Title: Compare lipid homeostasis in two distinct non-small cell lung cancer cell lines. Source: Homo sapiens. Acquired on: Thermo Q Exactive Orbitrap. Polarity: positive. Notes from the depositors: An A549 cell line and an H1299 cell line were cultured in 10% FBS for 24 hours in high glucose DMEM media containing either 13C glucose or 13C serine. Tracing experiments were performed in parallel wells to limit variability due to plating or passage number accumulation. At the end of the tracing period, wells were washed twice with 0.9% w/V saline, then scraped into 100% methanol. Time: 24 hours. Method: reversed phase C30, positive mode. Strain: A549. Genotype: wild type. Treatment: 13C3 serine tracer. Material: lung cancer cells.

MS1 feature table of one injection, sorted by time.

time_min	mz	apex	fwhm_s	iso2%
17.78	449.4328	1.9e5	4	-
17.79	765.5382	7.8e5	14	-
17.79	961.8909	5.0e5	8	-
17.79	400.3207	4.4e5	12	-
17.79	484.2693	4.1e5	10	-
17.79	1042.9489	3.9e5	19	-
17.79	758.6791	3.2e5	12	-
17.79	909.2405	2.8e5	5	-
17.79	858.5406	2.7e5	4	-
17.79	498.4707	2.3e5	31	-
17.79	225.1960	2.1e5	34	-
17.79	297.2422	1.9e5	26	-
17.80	794.6263	6.6e5	6	-
17.80	950.5576	6.4e5	16	96
17.80	369.3832	4.1e5	13	-
17.80	672.6120	3.8e5	10	-
17.80	389.0645	3.6e5	29	-
17.80	717.5900	3.5e5	7	-
17.80	696.6466	3.3e5	3	-
17.80	259.1539	3.0e5	29	-
17.80	576.3243	3.0e5	16	-
17.80	725.6888	2.5e5	30	-
17.82	670.6305	4.7e5	13	-
17.83	607.3653	5.8e5	5	-
17.83	215.0254	2.8e5	3	-
17.85	770.5247	3.5e5	9	-
17.86	552.3307	8.6e5	7	-
17.86	495.2229	8.4e5	5	-
17.87	764.5347	5.6e5	9	-
17.87	662.4467	4.2e5	8	-
17.87	229.1010	3.9e5	6	-
17.87	228.0931	3.0e5	9	-
17.87	270.8808	2.7e5	8	-
17.87	309.0670	2.2e5	5	-
17.89	756.5122	6.1e5	6	-
17.89	495.2446	6.1e5	8	-
17.89	574.3260	4.9e5	11	-
17.89	240.2681	2.8e5	6	-
17.89	336.8545	2.4e5	6	-
17.89	311.1036	2.4e5	9	-
